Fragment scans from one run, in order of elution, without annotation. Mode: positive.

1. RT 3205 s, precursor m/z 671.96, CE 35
(351.56 : 23)
(369.09 : 18)
(527.31 : 57)
(567.18 : 100)
(626.87 : 31)
(635.37 : 64)
(639.17 : 53)
(652.77 : 60)
(653.45 : 55)
(659.73 : 51)

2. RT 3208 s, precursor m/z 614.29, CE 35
(452.81 : 33)
(456.12 : 25)
(479.52 : 24)
(524.12 : 41)
(564.33 : 29)
(568.16 : 48)
(578.65 : 41)
(596.11 : 80)
(597.20 : 71)
(602.46 : 100)

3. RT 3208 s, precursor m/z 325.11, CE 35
(268.10 : 100)
(269.17 : 19)
(288.85 : 6)

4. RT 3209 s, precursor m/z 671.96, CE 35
(461.05 : 60)
(519.50 : 50)
(537.37 : 48)
(567.41 : 94)
(568.17 : 100)
(583.16 : 60)
(618.76 : 64)
(626.09 : 63)
(646.67 : 61)
(649.91 : 48)

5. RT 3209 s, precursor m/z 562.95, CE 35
(357.23 : 23)
(473.30 : 33)
(475.06 : 29)
(489.50 : 45)
(498.92 : 23)
(504.48 : 23)
(517.50 : 31)
(527.03 : 31)
(544.41 : 98)
(545.28 : 100)

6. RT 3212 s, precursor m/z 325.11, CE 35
(268.12 : 100)
(269.18 : 18)
(289.00 : 6)

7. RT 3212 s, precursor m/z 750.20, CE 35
(237.18 : 31)
(419.98 : 29)
(464.15 : 26)
(529.26 : 25)
(549.72 : 34)
(648.77 : 46)
(676.37 : 33)
(719.33 : 26)
(732.31 : 100)
(749.85 : 30)

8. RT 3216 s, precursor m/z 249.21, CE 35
(100.94 : 8)
(114.80 : 30)
(116.97 : 12)
(172.93 : 100)
(174.86 : 8)
(191.02 : 4)
(231.06 : 20)

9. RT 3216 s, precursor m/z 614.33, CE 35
(382.29 : 24)
(385.25 : 32)
(467.30 : 43)
(479.38 : 49)
(523.86 : 24)
(547.84 : 31)
(568.20 : 19)
(578.14 : 67)
(596.04 : 100)
(601.83 : 35)

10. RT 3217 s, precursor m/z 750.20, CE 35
(287.94 : 33)
(369.93 : 40)
(484.29 : 40)
(500.34 : 63)
(570.04 : 35)
(665.82 : 60)
(686.94 : 45)
(703.53 : 100)
(731.47 : 100)
(738.33 : 53)

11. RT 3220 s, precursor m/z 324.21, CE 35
(268.12 : 100)

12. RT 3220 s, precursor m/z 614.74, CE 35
(386.12 : 60)
(411.52 : 58)
(428.09 : 47)
(435.23 : 50)
(467.45 : 39)
(525.72 : 37)
(529.52 : 66)
(569.55 : 43)
(596.07 : 54)
(597.08 : 100)

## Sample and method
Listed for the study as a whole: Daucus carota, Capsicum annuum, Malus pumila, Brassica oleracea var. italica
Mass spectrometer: LTQ-FT (Thermo Fisher Scientific)
This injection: tissue: fruit; isolate: KDRI2022_SE62_KP001; organism: Malus pumila
Title: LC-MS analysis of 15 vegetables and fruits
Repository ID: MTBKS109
